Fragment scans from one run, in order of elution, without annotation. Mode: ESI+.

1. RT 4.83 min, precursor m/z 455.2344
81.0720 2
105.0379 3
105.0705 2
107.0877 2
125.0961 5
126.0994 2
132.1062 1
133.0994 2
147.0764 2
149.0629 4
149.0981 3
153.0948 3
163.0759 2
165.1306 1
175.1112 2
189.1162 5
190.1191 2
197.0146 3
211.0978 17
227.1359 2
235.1922 1
245.0795 1
245.1431 11
246.1431 2
263.0846 3
267.1258 16
268.1318 3
285.1270 1
301.0972 1
452.2326 2
452.2788 11
453.1887 2
453.2216 4
453.2845 9
453.3378 3
455.2352 100

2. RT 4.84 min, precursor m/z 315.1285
105.0358 38
149.0624 100
150.0656 10
209.0636 10
253.0891 3

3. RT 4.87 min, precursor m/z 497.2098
175.1152 6
235.1368 7
259.0977 6
261.1145 100
262.1173 10
317.1396 4
377.1634 10
437.1861 12
495.3445 3
497.2089 14

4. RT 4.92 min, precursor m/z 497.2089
133.1033 4
175.1123 6
235.1360 6
259.0980 5
261.1139 100
262.1173 11
317.1430 4
377.1630 10
437.1846 12
495.3098 4
497.2096 17

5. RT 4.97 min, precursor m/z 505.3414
121.0654 2
121.1038 2
125.0968 3
149.0630 2
159.1165 2
163.1151 2
171.1030 2
181.1237 4
189.1150 4
191.1127 2
209.1189 2
227.1307 10
233.0786 3
245.1431 3
247.0887 2
261.1138 6
265.1461 2
267.1607 6
283.1596 3
284.1619 1
293.1708 2
294.1439 2
297.1736 2
300.1501 2
301.1684 3
333.1643 2
387.2182 1
390.1984 3
391.2076 2
447.2410 3
453.2551 3
459.2756 1
471.2656 5
502.2980 2
503.3076 14
505.3416 100

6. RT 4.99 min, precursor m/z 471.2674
107.0888 4
125.0982 6
149.0627 4
149.0982 5
153.0906 4
163.1143 9
181.1239 5
211.1362 4
227.1282 5
233.0811 29
259.0946 5
261.1127 100
262.1162 11
469.2418 4
469.2871 5
471.2681 7

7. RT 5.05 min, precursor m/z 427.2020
95.0876 9
105.0346 20
107.0895 5
109.0643 4
109.1018 5
113.0593 7
113.0988 4
116.0734 4
119.0836 5
121.1025 9
125.0971 6
133.1035 6
139.1133 4
141.0570 4
145.0512 7
145.1027 7
147.1184 7
149.0616 100
149.0972 7
150.0634 10
151.1136 8
159.0658 8
163.0768 6
165.1300 6
183.1039 4
189.1119 4
193.0884 5
209.1609 5
227.1313 4
263.0777 4
266.0678 4
377.2680 4
424.2485 7
424.3125 13
425.2596 16
425.3231 5

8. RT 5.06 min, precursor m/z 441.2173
95.0516 10
105.0349 15
107.0866 8
119.0855 9
121.0650 5
121.1036 7
123.0821 6
125.0975 6
131.0865 5
135.0819 6
135.1175 5
139.0796 5
143.0869 5
145.0509 11
145.1009 5
149.0617 100
150.0670 5
155.1091 5
157.1006 9
159.0692 8
163.0774 16
163.1144 14
165.1288 7
181.1240 5
200.1085 8
201.1300 5
209.1178 5
213.1138 6
215.0287 6
227.1303 15
233.0829 31
381.2011 5
438.2638 9
438.2978 11
439.2346 48
441.2207 8

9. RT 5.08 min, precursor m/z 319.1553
105.0345 5
105.0702 3
106.0373 3
107.0838 2
109.1003 2
117.0692 3
119.0867 5
120.0822 4
121.0976 2
130.0637 2
131.0848 2
133.1035 2
135.0845 3
143.0885 2
149.0615 10
150.0642 6
151.0679 5
179.0049 2
185.0724 3
197.0124 3
197.1162 15
198.1201 2
215.0242 4
221.2003 2
274.2213 9
302.2311 2
304.2310 2
317.1761 3
319.1559 100

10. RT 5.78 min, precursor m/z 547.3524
107.0810 2
119.0845 2
123.1162 3
125.0959 5
133.1019 2
135.0770 2
149.0575 3
149.1320 2
151.0729 2
153.0908 2
171.1001 2
173.1302 2
189.1143 2
213.1095 1
227.1355 2
233.0760 16
233.1533 1
234.0771 2
261.1077 6
307.1863 2
335.2166 4
337.1014 46
337.2318 3
338.1055 13
339.1050 2
347.2163 2
474.3619 1
504.3009 2
527.3283 3
529.3497 2
530.3483 2
531.3613 1
544.3282 4
545.2587 5
545.3452 39
547.3566 100

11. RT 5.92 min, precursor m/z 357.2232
83.0862 12
95.0519 4
95.0848 9
105.0327 63
105.0706 5
109.0975 9
111.0785 5
119.0831 7
121.0273 100
121.1001 5
122.0308 4
123.0810 6
127.1093 4
133.0667 4
133.0961 4
135.1135 4
139.0765 5
145.1012 5
149.0595 12
149.1314 4
163.0737 83
179.0674 67
180.0719 4
247.0869 4
277.2086 4
341.1993 5
355.2793 14
357.2184 9

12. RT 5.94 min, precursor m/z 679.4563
105.0328 1
223.0940 1
333.2015 3
335.2165 6
336.2184 1
337.1019 14
337.2324 2
338.1054 3
363.1200 2
363.2124 1
365.1329 28
365.1890 2
365.2252 3
366.1377 7
366.2319 2
367.1492 2
367.2055 20
368.2105 4
369.2180 1
676.4448 1
677.3707 3
677.4382 5
679.4554 100

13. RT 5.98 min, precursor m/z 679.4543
105.0318 4
149.0582 14
184.0704 4
189.1127 5
227.1269 5
283.0256 7
334.0929 4
337.1002 54
338.1045 11
363.1131 2
363.2080 4
365.1323 77
365.1891 12
365.2264 17
366.1359 19
366.1830 3
367.1472 10
367.2048 14
555.2370 4
556.2379 3
635.1851 4
677.3786 2
677.4404 11
679.4554 100

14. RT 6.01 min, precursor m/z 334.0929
105.0329 32
149.0581 100
150.0615 11
215.0200 5

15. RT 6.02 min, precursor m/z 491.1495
105.0329 36
149.0580 59
150.0614 6
178.9991 3
197.0096 5
215.0202 9
267.0514 6
285.0609 8
334.0934 100
335.0961 10
371.0768 11
389.0868 8
475.1026 28
476.1067 7

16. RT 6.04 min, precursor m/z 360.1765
105.0327 30
149.0577 100
150.0612 12

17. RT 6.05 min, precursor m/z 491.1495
105.0327 37
106.0365 3
149.0579 61
150.0613 6
178.9993 4
197.0098 6
215.0197 10
267.0509 6
285.0611 9
334.0927 100
335.0954 10
345.0605 3
371.0765 11
389.0869 9
475.1015 27
476.1054 8

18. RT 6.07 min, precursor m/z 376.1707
105.0325 19
149.0576 100
150.0611 10

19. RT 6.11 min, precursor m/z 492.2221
105.0324 38
149.0575 67
150.0609 6
178.9986 3
184.0706 7
197.0095 6
215.0186 9
267.0501 6
285.0605 9
334.0924 100
335.0951 12
345.0613 3
371.0749 13
389.0870 9
475.1011 26
476.1047 7

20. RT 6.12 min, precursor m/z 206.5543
95.0476 11
105.0331 89
106.0351 7
150.9816 18
160.9907 19
178.9987 59
180.0001 6
197.0090 100
198.0137 10

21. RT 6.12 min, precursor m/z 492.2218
105.0324 42
149.0575 68
150.0604 7
178.9989 3
184.0704 6
197.0088 5
215.0199 12
267.0504 7
285.0609 9
334.0920 100
335.0948 11
336.0894 3
345.0625 3
371.0758 12
372.0802 3
389.0856 10
475.1010 29
476.1034 8

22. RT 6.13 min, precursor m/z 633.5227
97.0995 3
105.0318 5
149.0575 100
150.0613 10
151.1089 3
169.1202 3
179.1399 3
227.1250 5
245.2193 5
263.2338 9
279.2262 7
281.2431 11
282.2466 3
299.2538 10
317.1313 4
334.0947 4
337.0998 38
338.1041 7
631.3400 3
631.4122 5

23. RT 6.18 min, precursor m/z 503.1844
99.0428 4
105.0324 12
149.0572 100
150.0604 11
193.0828 4

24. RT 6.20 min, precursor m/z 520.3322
124.9982 4
149.0573 20
184.0702 100
185.0730 6

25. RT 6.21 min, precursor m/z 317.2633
95.0845 3
105.0323 39
106.0356 3
149.0573 100
150.0609 11

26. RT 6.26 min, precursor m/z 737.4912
89.0604 1
99.0802 1
123.1172 1
149.0577 1
163.1081 1
171.1011 1
184.0697 1
189.1105 1
209.1115 1
227.1219 1
239.0739 1
337.0994 2
337.2241 2
365.1337 1
409.2556 1
420.1927 1
420.2346 1
421.1931 1
421.2496 2
423.1841 1
423.2242 1
425.1810 1
425.2194 1
494.2309 1
614.2657 1
674.2833 3
675.2933 1
734.3096 4
734.3760 1
734.4263 1
734.4978 1
735.2530 1
735.3162 2
735.4052 3
735.4611 3
737.4912 100

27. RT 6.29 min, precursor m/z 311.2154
81.0698 4
105.0321 43
149.0569 100
293.2053 16

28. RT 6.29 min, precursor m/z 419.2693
93.0685 4
105.0319 7
105.0695 3
135.1141 3
149.0530 5
151.1131 3
180.9868 3
215.0176 3
247.0832 3
251.1441 3
403.2733 3
416.3007 3
417.2119 3
417.2538 16
417.3057 6
419.2710 100

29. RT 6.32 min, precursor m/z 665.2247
337.0983 55
338.1024 12
351.1137 100
352.1178 23
353.1201 3

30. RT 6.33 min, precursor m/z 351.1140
95.0852 4
105.0329 4
105.0667 4
109.1004 3
149.0553 9
207.0958 3
291.1885 4
331.1802 3
335.1903 3
349.1931 6
349.2325 6
351.1143 100

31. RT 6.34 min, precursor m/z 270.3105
71.0879 1
81.0663 1
93.0655 1
95.0836 2
109.1004 2
121.0999 2
125.0923 1
131.0808 1
135.1156 3
155.1052 5
156.1725 3
158.1873 38
159.1923 3
163.1489 1
270.3101 100

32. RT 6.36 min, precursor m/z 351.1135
105.0306 8
107.0434 3
119.0460 4
149.0539 8
215.0230 3
215.1116 3
261.1703 3
349.1872 5
349.2311 4
351.1143 100

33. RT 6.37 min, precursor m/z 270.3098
81.0700 2
95.0819 2
97.0651 2
107.0851 2
130.1597 3
133.0654 2
149.0596 2
151.1072 2
156.1695 2
158.1871 29
183.1094 2
186.2155 6
270.3107 100

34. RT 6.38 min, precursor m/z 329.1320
105.0313 26
119.0466 30
149.0567 100
150.0604 5
163.0726 48
164.0756 4

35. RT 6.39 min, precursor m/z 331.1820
105.0315 28
119.0474 15
149.0567 100
150.0600 11
163.0715 20
331.1823 5

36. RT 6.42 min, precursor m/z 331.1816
105.0316 30
119.0473 4
149.0571 100
150.0604 11
163.0725 9
331.1839 8

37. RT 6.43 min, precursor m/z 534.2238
105.0314 9
149.0565 100
150.0601 11
193.0820 9

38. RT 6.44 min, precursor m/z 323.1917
109.0030 11
136.9970 100
155.0070 12
211.0690 4

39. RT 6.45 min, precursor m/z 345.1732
81.0699 5
93.0661 3
95.0812 3
97.0648 3
105.0313 79
105.0714 3
106.0349 10
133.0976 3
136.1100 3
147.1174 3
149.0572 4
163.0720 76
164.0760 13
165.0841 3
215.0393 14
233.0506 16
289.0478 4
289.1105 49
290.1111 7
343.2245 3
345.1730 100

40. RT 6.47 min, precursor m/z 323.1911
109.0033 14
136.9970 100
138.0004 4
155.0067 14

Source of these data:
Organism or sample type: Homo sapiens
Acquired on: maXis
Study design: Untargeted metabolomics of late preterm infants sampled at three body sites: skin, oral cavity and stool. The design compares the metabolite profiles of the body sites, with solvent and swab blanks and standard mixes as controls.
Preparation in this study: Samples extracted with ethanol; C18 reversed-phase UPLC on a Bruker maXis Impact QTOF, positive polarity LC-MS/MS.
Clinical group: healthy late preterm infant
Method: C18 RP-UPLC maXis Impact positive mode
Material: oral cavity swab
